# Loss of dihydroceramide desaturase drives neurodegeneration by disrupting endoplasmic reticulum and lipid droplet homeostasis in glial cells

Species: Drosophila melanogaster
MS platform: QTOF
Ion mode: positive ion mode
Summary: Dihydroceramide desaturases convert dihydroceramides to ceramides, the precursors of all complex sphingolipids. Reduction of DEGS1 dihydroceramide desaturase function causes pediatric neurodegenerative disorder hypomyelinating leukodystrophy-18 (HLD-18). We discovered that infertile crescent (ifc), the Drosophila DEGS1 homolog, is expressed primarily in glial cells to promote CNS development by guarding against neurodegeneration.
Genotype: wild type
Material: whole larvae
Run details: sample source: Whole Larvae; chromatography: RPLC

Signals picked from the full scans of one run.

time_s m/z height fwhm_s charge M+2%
995 1069.857 1.8e3 9 - -
995 325.238 1.7e3 5 - -
995 573.413 3.9e3 6 1 -
995 598.540 3.0e3 8 - -
995 775.577 2.3e3 5 - -
995 296.258 1.9e3 26 - -
995 570.507 1.7e3 9 1 -
996 625.586 1.6e3 25 - -
996 574.480 5.8e3 7 - -
996 798.600 2.3e3 7 1 -
996 589.386 2.0e3 5 1 -
997 664.624 6.7e3 18 1 -
997 282.279 2.6e3 87 - -
997 123.084 1.4e3 7 - -
998 1476.001 3.1e3 12 1 51
998 149.024 1.8e3 28 - -
998 829.477 1.5e3 10 - -
998 806.481 1.4e3 12 - -
998 776.461 2.0e3 14 1 -
998 896.461 1.6e3 9 1 -
998 123.088 1.6e3 17 - -
998 1476.503 1.5e3 11 2 -
998 673.547 1.5e3 17 1 -
999 914.467 2.4e3 14 - -
999 1497.984 1.9e3 8 1 48
999 936.448 1.9e3 10 - -
999 822.456 1.4e3 9 1 -
1000 828.474 3.3e3 11 - -
1001 845.463 1.6e3 10 1 -
1001 629.553 1.5e3 13 - -
1001 610.484 2.0e3 6 1 -
1001 1031.845 1.5e3 5 1 -
1002 481.425 4.0e3 6 - -
1002 600.553 1.8e3 7 - -
1002 600.519 1.8e3 15 - -
1002 558.485 1.7e3 6 - -
1003 537.391 8.7e3 5 1 14
1003 550.412 2.9e3 5 - -
1003 1057.860 2.5e3 4 1 26
1003 1019.845 1.8e3 4 1 -
1003 638.572 2.7e3 4 - -
1003 123.088 1.8e3 6 - -
1003 355.285 1.7e3 16 - -
1003 271.227 1.7e3 7 - -
1003 862.553 1.5e3 6 1 -
1003 571.466 1.4e3 18 - -
1004 516.462 9.3e3 6 1 12
1004 628.551 3.6e3 14 - -
1004 614.536 2.2e3 14 - -
1004 811.541 2.2e3 12 1 -
1004 726.505 1.4e3 12 1 -
1004 482.420 1.4e3 5 - -
1005 311.258 4.7e3 7 1 -
1005 831.647 1.9e3 7 1 -
1006 787.505 8.5e3 9 1 -
1006 704.522 6.3e3 11 1 -
1006 516.426 2.4e3 7 - -
1006 492.405 1.3e3 34 - -
1006 1484.068 7.1e3 4 1 43
1006 800.591 2.7e3 7 1 27
1006 855.493 1.7e3 10 - -
1006 815.627 1.3e3 6 - -
1007 601.520 7.5e3 6 1 -
1007 718.572 4.0e3 4 1 14
1007 1528.031 3.6e3 5 1 53
1007 724.572 2.9e3 6 - -
1007 802.476 2.3e3 8 1 -
1007 1550.014 2.0e3 6 - -
1007 832.496 1.5e3 9 1 -
1007 1517.041 1.4e3 4 2 -
1007 1506.049 6.1e3 4 1 45
1007 1506.550 1.9e3 4 1 -
1008 829.643 7.7e3 6 1 -
1008 556.459 3.8e3 4 1 -
1008 1528.532 1.9e3 5 2 -
1008 580.494 1.0e4 6 1 11
1008 542.478 2.7e3 19 - -
1008 940.482 2.5e3 8 1 -
1008 725.574 1.5e3 7 - -
1009 854.489 3.6e3 10 - -
1009 1551.017 2.4e3 6 - -
1009 962.464 1.5e3 10 - -
1009 561.429 1.5e3 4 - -
1010 504.353 1.6e3 34 - -
1010 871.478 1.6e3 10 1 -
1010 848.474 1.6e3 8 - -
1010 844.461 1.4e3 10 - -
1011 922.476 1.8e3 10 1 -
1011 506.420 1.8e3 29 - -
1012 85.075 1.4e3 51 - -
1012 303.226 1.5e3 16 - -
1012 534.486 1.4e3 8 - -
1012 521.381 1.3e3 9 - -
1014 1215.746 3.9e3 6 1 46
1014 1194.817 3.3e3 6 1 40
1014 241.222 2.4e3 17 - -
1014 363.231 2.3e3 15 - -
1014 1199.772 2.0e3 6 1 -
1014 80.948 1.4e3 15 - -
1014 131.112 3.4e3 18 - -
